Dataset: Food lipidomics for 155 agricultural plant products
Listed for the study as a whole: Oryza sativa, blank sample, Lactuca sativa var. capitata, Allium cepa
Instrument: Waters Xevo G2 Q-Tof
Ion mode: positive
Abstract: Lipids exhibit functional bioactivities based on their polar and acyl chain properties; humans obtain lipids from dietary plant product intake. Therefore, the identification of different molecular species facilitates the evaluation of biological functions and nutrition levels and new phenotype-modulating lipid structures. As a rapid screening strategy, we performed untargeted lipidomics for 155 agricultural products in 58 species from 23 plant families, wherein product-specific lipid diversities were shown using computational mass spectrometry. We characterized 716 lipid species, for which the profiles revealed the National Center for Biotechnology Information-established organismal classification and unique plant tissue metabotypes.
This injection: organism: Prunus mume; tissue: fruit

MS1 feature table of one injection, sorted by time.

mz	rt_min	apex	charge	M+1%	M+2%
339.293	5.41	1.0e3	-	-	-
865.650	5.41	9.7e2	-	-	-
851.678	5.41	5.5e2	-	-	-
819.664	5.41	5.5e2	-	-	-
338.348	5.41	3.7e2	-	-	-
660.580	5.41	3.6e2	-	-	-
595.529	5.43	1.0e3	-	-	-
670.609	5.43	6.8e2	-	-	-
1289.771	5.43	5.3e2	1	76	-
641.586	5.43	4.9e2	-	-	-
882.667	5.43	3.7e2	-	-	-
932.559	5.45	7.8e2	-	-	-
525.489	5.45	6.0e2	-	-	-
666.628	5.45	4.4e2	-	-	-
646.618	5.45	4.2e2	-	-	-
653.568	5.45	3.4e2	-	-	-
976.739	5.47	1.4e3	1	36	-
814.613	5.47	8.7e2	-	-	-
663.546	5.47	6.8e2	-	-	-
885.745	5.47	5.1e2	-	-	-
993.774	5.47	5.1e2	-	-	-
864.648	5.47	4.0e2	-	-	-
546.511	5.48	1.1e3	-	-	-
977.722	5.48	6.9e2	-	-	-
782.570	5.48	6.2e2	-	-	-
884.716	5.48	5.8e2	-	-	-
718.520	5.48	5.7e2	-	-	-
128.109	5.48	3.6e2	-	-	-
1068.773	5.48	1.1e3	-	-	-
812.629	5.48	9.0e2	-	-	-
171.155	5.48	8.7e2	-	-	-
712.493	5.48	4.6e2	-	-	-
1002.740	5.48	4.5e2	-	-	-
617.505	5.48	4.1e2	-	-	-
129.102	5.48	3.6e2	-	-	-
759.575	5.50	1.2e3	-	-	-
868.691	5.50	5.4e2	-	-	-
1070.769	5.50	4.3e2	-	-	-
652.541	5.50	3.7e2	-	-	-
563.504	5.51	9.6e2	-	-	-
780.563	5.51	8.4e2	-	-	-
813.612	5.51	5.6e2	-	-	-
883.677	5.51	5.0e2	-	-	-
885.530	5.51	4.3e2	-	-	-
207.158	5.51	3.6e2	-	-	-
975.733	5.51	3.3e2	-	-	-
896.648	5.52	1.3e3	-	-	-
561.491	5.52	9.1e2	1	55	-
1003.766	5.52	7.1e2	-	-	-
845.621	5.52	6.0e2	-	-	-
149.932	5.53	1.3e3	-	-	-
917.756	5.53	4.7e2	-	-	-
728.605	5.53	3.5e2	-	-	-
536.425	5.54	8.2e2	-	-	-
716.523	5.54	6.3e2	1	51	-
621.545	5.54	6.0e2	-	-	-
886.543	5.54	3.8e2	-	-	-
653.589	5.55	9.8e2	-	-	-
604.535	5.55	8.3e2	-	-	-
855.673	5.55	5.5e2	-	-	-
857.644	5.55	4.4e2	-	-	-
341.304	5.56	1.3e3	-	-	-
682.614	5.56	4.1e2	-	-	-
715.502	5.56	4.0e2	-	-	-
866.702	5.56	3.8e2	-	-	-
1290.789	5.56	3.3e2	-	-	-
782.559	5.57	5.3e2	-	-	-
885.564	5.57	5.0e2	-	-	-
754.659	5.57	4.1e2	-	-	-
279.163	5.57	3.9e2	-	-	-
679.591	5.58	8.4e2	-	-	-
802.643	5.58	5.8e2	-	-	-
802.603	5.58	5.6e2	-	-	-
551.444	5.58	5.1e2	-	-	-
692.510	5.58	4.6e2	-	-	-
810.699	5.58	4.5e2	-	-	-
820.681	5.59	1.1e3	1	46	-
279.158	5.59	8.7e2	-	-	-
295.301	5.59	8.4e2	-	-	-
169.134	5.59	7.3e2	-	-	-
337.273	5.59	6.9e2	-	-	-
942.534	5.59	3.9e2	-	-	-
688.504	5.60	9.9e2	-	-	-
642.622	5.60	9.7e2	-	-	-
535.432	5.60	6.6e2	-	-	-
439.357	5.60	4.9e2	-	-	-
636.608	5.60	4.1e2	-	-	-
215.016	5.60	1.2e3	-	-	-
698.668	5.60	7.0e2	-	-	-
785.599	5.60	6.2e2	-	-	-
787.605	5.60	5.4e2	-	-	-
111.092	5.60	4.8e2	-	-	-
692.525	5.60	4.8e2	-	-	-
663.608	5.60	4.3e2	-	-	-
620.591	5.60	4.0e2	-	-	-
693.445	5.60	3.6e2	-	-	-
810.618	5.60	3.5e2	-	-	-
551.424	5.61	1.1e3	-	-	-
188.958	5.61	9.6e2	-	-	-
866.675	5.61	6.2e2	-	-	-
604.546	5.61	6.1e2	-	-	-
600.562	5.61	4.7e2	-	-	-
644.533	5.61	4.4e2	-	-	-
149.024	5.61	9.8e2	-	-	-
734.604	5.61	7.1e2	1	36	-
821.664	5.61	6.9e2	-	-	-
128.108	5.61	4.5e2	-	-	-
371.316	5.61	4.0e2	-	-	-
699.539	5.61	3.6e2	-	-	-
847.655	5.62	7.2e2	-	-	-
1277.781	5.62	3.7e2	-	-	-
784.585	5.62	1.3e3	-	-	-
603.532	5.62	1.3e3	-	-	-
811.637	5.62	9.8e2	-	-	-
885.560	5.62	7.5e2	-	-	-
801.594	5.62	7.1e2	-	-	-
1291.821	5.62	6.2e2	-	-	-
760.593	5.62	3.3e2	-	-	-
868.704	5.64	1.2e3	1	57	-
864.679	5.64	1.1e3	1	38	-
651.644	5.64	7.8e2	-	-	-
565.514	5.64	6.9e2	1	58	-
820.662	5.64	6.2e2	-	-	-
575.495	5.64	4.3e2	-	-	-
810.690	5.64	4.1e2	-	-	-
718.537	5.64	3.9e2	-	-	-
910.730	5.64	3.5e2	-	-	-
832.677	5.65	8.3e2	-	-	-
864.659	5.65	7.4e2	-	-	-
868.715	5.65	6.6e2	-	-	-
207.163	5.65	5.7e2	-	-	-
561.492	5.65	5.6e2	-	-	-
125.110	5.65	3.8e2	-	-	-
837.651	5.65	3.8e2	-	-	-
876.633	5.65	3.7e2	-	-	-
896.729	5.66	1.4e3	1	57	-
423.272	5.66	8.4e2	-	-	-
910.692	5.66	7.6e2	-	-	-
924.727	5.66	5.1e2	-	-	-
139.123	5.66	4.8e2	-	-	-
787.591	5.66	4.8e2	-	-	-
573.500	5.66	4.7e2	-	-	-
678.621	5.66	4.5e2	-	-	-
928.736	5.66	4.3e2	1	66	-
838.660	5.66	4.0e2	-	-	-
970.769	5.66	3.5e2	-	-	-
875.617	5.67	8.5e2	-	-	-
188.962	5.67	7.7e2	-	-	-
691.500	5.67	7.2e2	-	-	-
714.508	5.67	6.9e2	-	-	-
710.478	5.67	6.8e2	-	-	-
885.549	5.67	4.4e2	-	-	-
898.714	5.67	3.4e2	-	-	-
978.751	5.69	1.0e3	-	-	-
860.727	5.69	8.9e2	-	-	-
863.672	5.69	6.8e2	-	-	-
678.640	5.69	6.6e2	-	-	-
782.583	5.69	5.4e2	-	-	-
129.105	5.69	3.7e2	-	-	-
712.491	5.72	5.6e2	-	-	-
787.612	5.72	4.5e2	-	-	-
760.561	5.74	6.6e2	-	-	-
169.135	5.74	6.0e2	-	-	-
812.619	5.76	1.1e3	-	-	-
1070.793	5.76	8.3e2	1	66	64
705.597	5.76	6.9e2	-	-	-
129.100	5.76	3.7e2	-	-	-
810.608	5.76	3.6e2	-	-	-
689.508	5.76	3.4e2	-	-	-
628.551	5.77	1.4e3	-	-	-
878.704	5.77	6.1e2	-	-	-
780.530	5.78	1.1e3	-	-	-
814.608	5.78	7.4e2	-	-	-
813.632	5.79	3.3e2	-	-	-
341.305	5.79	1.3e3	-	-	-
170.131	5.79	1.0e3	-	-	-
826.618	5.79	6.5e2	-	-	-
847.641	5.79	5.6e2	-	-	-
151.125	5.79	3.4e2	-	-	-
114.093	5.80	5.2e2	-	-	-
684.606	5.81	7.6e2	-	-	-
629.564	5.81	6.1e2	-	-	-
869.544	5.81	5.7e2	1	70	-
598.548	5.81	5.7e2	-	-	-
526.530	5.81	5.5e2	-	-	-
215.018	5.82	9.0e2	-	-	-
689.499	5.82	7.0e2	-	-	-
313.274	5.82	1.4e3	-	-	-
785.594	5.82	1.1e3	-	-	-
573.485	5.82	6.5e2	-	-	-
149.020	5.82	6.5e2	-	-	-
574.504	5.82	6.2e2	-	-	-
760.577	5.82	5.9e2	-	-	-
692.501	5.82	4.5e2	-	-	-
606.497	5.82	3.4e2	-	-	-
526.520	5.83	1.1e3	-	-	-
814.652	5.83	8.0e2	-	-	-
856.680	5.83	6.3e2	-	-	-
575.520	5.83	5.9e2	-	-	-
1044.726	5.83	5.1e2	-	-	-
